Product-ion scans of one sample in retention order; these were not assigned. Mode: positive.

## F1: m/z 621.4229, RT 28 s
(74.0971, 999); (219.0880, 724); (183.1623, 628); (219.0866, 447); (219.0901, 405); (303.3289, 243); (185.1594, 127); (501.4450, 70); (219.0612, 69); (489.3253, 68); (378.6714, 68); (145.0647, 67); (219.0570, 67); (592.5071, 65); (550.3911, 65); (284.0803, 65); (570.7585, 64); (305.3322, 64); (588.2571, 64); (548.2170, 63); (215.2064, 63); (615.0469, 63)

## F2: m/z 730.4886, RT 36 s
(183.1624, 999); (74.0970, 409); (303.3309, 285); (303.3283, 219); (55.9572, 119); (224.0818, 117); (332.1886, 105); (512.5371, 105); (706.2729, 105); (506.9787, 104); (447.3783, 104); (146.0881, 103); (135.1348, 102); (561.1366, 102); (429.8378, 102); (320.0590, 102); (294.9081, 101); (64.9539, 100); (415.8456, 99); (536.0294, 99); (158.0503, 98); (722.1437, 98)

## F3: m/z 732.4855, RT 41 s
(219.0542, 999); (183.1623, 373); (219.0527, 188); (303.3286, 160); (74.0970, 157); (303.3311, 99); (317.1530, 76); (535.9465, 74); (730.4053, 68); (658.7526, 63); (218.1243, 62); (629.9294, 61); (665.5729, 61); (117.0893, 60); (290.9424, 59); (488.6746, 59); (194.8854, 59); (603.7917, 59); (482.1292, 59); (380.3310, 58); (526.8792, 58); (91.8696, 58)

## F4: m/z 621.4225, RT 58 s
(74.0970, 999); (183.1623, 736); (219.0656, 572); (219.0639, 395); (219.0681, 298); (303.3307, 193); (219.0624, 165); (185.1594, 147); (219.0932, 146); (219.0955, 145); (147.1856, 107); (219.0722, 83); (219.0610, 79); (219.0979, 78); (184.1657, 74); (536.0598, 69); (216.9267, 63); (511.3376, 57); (216.9315, 57); (159.9102, 55); (546.8356, 55); (345.7219, 54)

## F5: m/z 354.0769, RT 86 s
(132.9873, 999); (244.0792, 306); (216.0244, 188); (104.9927, 175); (354.0771, 132); (336.0665, 130); (146.0189, 113); (225.0846, 101); (91.0579, 99); (226.0686, 99); (62.9824, 79); (104.0087, 73); (172.0346, 71); (285.0096, 60); (323.1689, 58); (195.0741, 47)

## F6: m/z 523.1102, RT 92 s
(291.0478, 999); (251.0679, 257); (379.0556, 257); (273.0373, 179); (219.0268, 155); (451.0768, 139); (292.0486, 86); (292.0511, 66); (273.0498, 56); (309.0583, 43)

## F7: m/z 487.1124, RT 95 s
(251.0678, 999); (219.0417, 314); (237.0522, 130); (233.0573, 116); (252.0711, 69); (177.0311, 64)

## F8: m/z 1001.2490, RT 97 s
(251.0679, 999); (360.9746, 107); (342.9641, 101); (252.0713, 69); (587.0378, 47); (542.9769, 42); (233.0574, 41)

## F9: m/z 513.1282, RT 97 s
(335.0888, 999); (233.0574, 218); (513.1286, 112); (336.0923, 109); (177.0312, 98); (251.0679, 94); (161.0363, 72); (320.9821, 57); (159.0206, 41)

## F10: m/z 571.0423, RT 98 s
(323.0203, 999); (251.0680, 511); (305.0097, 502); (338.9927, 205); (320.9822, 151); (497.0060, 118); (553.0549, 98); (324.0238, 78); (249.0523, 69); (303.3291, 61); (304.9872, 57)

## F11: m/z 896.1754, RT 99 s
(251.0679, 999); (252.0713, 372); (253.0722, 185); (253.0746, 63); (233.0574, 56)

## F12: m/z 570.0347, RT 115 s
(338.9927, 999); (320.9821, 816); (497.0060, 666); (251.0679, 606); (213.1234, 415); (129.1024, 285); (308.9821, 142); (249.0523, 136); (293.9950, 126); (70.0658, 117); (266.9716, 110); (311.9610, 88); (368.9950, 76); (302.9716, 75); (323.0203, 71); (498.0096, 64); (295.0029, 61); (248.9610, 60); (323.1350, 55); (304.9872, 53); (339.9961, 53); (226.1187, 47)

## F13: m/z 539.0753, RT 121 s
(289.0147, 999); (307.0253, 872); (235.0043, 284); (216.9938, 158); (290.0181, 64); (308.0287, 52); (330.0412, 51)

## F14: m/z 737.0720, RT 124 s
(251.0678, 999); (233.0574, 111); (252.0712, 111); (177.0312, 56)

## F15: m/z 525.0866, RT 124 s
(251.0679, 999); (233.0574, 159); (347.0471, 115); (293.0453, 82); (507.0761, 74); (252.0713, 73); (329.0364, 65); (292.0486, 62); (161.0363, 60); (257.0154, 59); (291.0478, 47); (435.0548, 44)

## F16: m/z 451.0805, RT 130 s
(251.0679, 999); (295.0748, 285); (233.0574, 161); (177.0312, 106); (277.0643, 101); (161.0363, 77); (252.0712, 70); (259.0537, 56); (294.0784, 52); (291.0478, 48)

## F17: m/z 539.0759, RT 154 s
(289.0148, 999); (307.0254, 838); (235.0044, 265); (216.9939, 156); (290.0182, 70); (129.1024, 69); (330.0414, 55); (308.0287, 50)

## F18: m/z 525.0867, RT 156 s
(251.0679, 999); (233.0574, 162); (347.0471, 119); (507.0764, 75); (329.0365, 70); (293.0454, 68); (252.0713, 67); (292.0487, 59); (257.0155, 56); (161.0363, 54); (291.0479, 48); (292.0512, 45); (435.0549, 44); (451.0498, 41)

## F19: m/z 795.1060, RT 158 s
(527.0349, 999); (509.0243, 990); (251.0680, 715); (219.0739, 474); (233.0574, 462); (447.0237, 379); (331.0057, 360); (312.9951, 260); (367.0057, 235); (455.0135, 235); (545.0454, 219); (465.0345, 197); (161.0363, 163); (437.0032, 155); (471.0089, 148); (510.0274, 144); (528.0383, 126); (219.0724, 120); (348.9951, 109); (481.0293, 87); (452.9978, 82); (491.0134, 82)

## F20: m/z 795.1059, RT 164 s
(509.0243, 999); (527.0349, 940); (251.0680, 707); (233.0575, 498); (367.0058, 402); (447.0237, 323); (331.0058, 281); (455.0138, 277); (545.0453, 250); (465.0342, 234); (312.9951, 194); (437.0030, 193); (303.3294, 173); (528.0387, 145); (385.0161, 140); (161.0364, 130); (526.0383, 129); (294.9846, 114); (473.0240, 113); (471.0085, 102); (483.0447, 101); (215.0468, 101)

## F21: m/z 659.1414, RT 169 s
(312.0276, 999); (409.0804, 627); (284.0327, 175); (304.9872, 141); (294.0171, 106); (410.0838, 101); (217.2563, 94); (313.0310, 72); (381.0856, 72); (266.0222, 57); (217.2646, 51); (217.2658, 44); (393.1080, 43)

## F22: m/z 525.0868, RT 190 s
(251.0679, 999); (233.0573, 164); (347.0470, 105); (252.0712, 76); (507.0760, 73); (293.0453, 73); (292.0486, 63); (329.0364, 63); (257.0153, 53); (161.0362, 49); (291.0477, 49); (435.0547, 41)

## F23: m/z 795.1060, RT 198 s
(509.0241, 999); (527.0345, 973); (251.0679, 609); (233.0573, 533); (447.0236, 376); (312.9950, 337); (367.0056, 288); (545.0452, 275); (455.0133, 267); (331.0056, 250); (465.0346, 178); (385.0159, 165); (471.0085, 150); (528.0378, 142); (303.3288, 134); (215.0467, 128); (491.0131, 125); (161.0362, 124); (508.0278, 117); (187.0519, 116); (437.0027, 107); (452.9977, 91)

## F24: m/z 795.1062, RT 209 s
(527.0347, 999); (509.0243, 908); (251.0680, 669); (233.0574, 536); (367.0058, 383); (455.0134, 374); (447.0237, 339); (331.0056, 269); (545.0455, 260); (385.0161, 241); (528.0385, 233); (161.0364, 228); (312.9951, 226); (437.0029, 205); (465.0340, 183); (448.0271, 172); (491.0135, 172); (510.0278, 134); (471.0087, 120); (348.9951, 118); (303.3309, 116); (215.0469, 115)

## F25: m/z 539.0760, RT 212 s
(289.0147, 999); (307.0253, 970); (235.0043, 300); (216.9937, 172); (290.0181, 106); (308.0286, 86); (330.0413, 51)

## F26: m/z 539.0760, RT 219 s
(289.0147, 999); (307.0253, 865); (235.0043, 278); (216.9938, 151); (290.0182, 55); (308.0287, 54); (330.0413, 51)

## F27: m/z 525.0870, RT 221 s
(251.0679, 999); (233.0574, 181); (347.0470, 107); (252.0712, 79); (293.0453, 78); (507.0760, 68); (329.0365, 64); (292.0486, 62); (292.0511, 52); (291.0479, 50); (161.0363, 47); (435.0548, 46); (451.0498, 42); (257.0154, 41)

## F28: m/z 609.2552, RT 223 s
(72.0814, 999); (231.0976, 588); (203.1027, 299); (213.0870, 175); (260.1064, 121); (343.1434, 118); (74.0607, 112); (332.1451, 108); (361.1539, 99); (201.1235, 87); (183.1129, 63); (185.0922, 59); (240.1343, 48); (120.0658, 47); (258.1448, 45); (232.1115, 44)

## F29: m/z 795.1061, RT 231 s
(509.0243, 999); (527.0349, 862); (251.0680, 764); (218.0301, 757); (233.0575, 486); (455.0134, 477); (218.0365, 434); (447.0236, 342); (218.0352, 336); (218.0377, 308); (545.0455, 292); (331.0058, 289); (303.3294, 278); (218.0279, 267); (367.0058, 265); (528.0383, 263); (312.9953, 232); (465.0342, 219); (437.0028, 192); (161.0363, 191); (294.9847, 187); (218.0335, 171)

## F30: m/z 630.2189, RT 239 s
(70.0658, 999); (227.1026, 416); (283.1036, 258); (348.1223, 229); (199.1078, 178); (330.1117, 133); (233.0591, 75); (492.1724, 67); (219.0936, 66); (219.0918, 65)

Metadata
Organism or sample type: Vipera
MS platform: Q Exactive HF
Preparation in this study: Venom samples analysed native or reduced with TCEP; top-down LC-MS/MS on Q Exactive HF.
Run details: material: venom; treatment: reduced with TCEP
Data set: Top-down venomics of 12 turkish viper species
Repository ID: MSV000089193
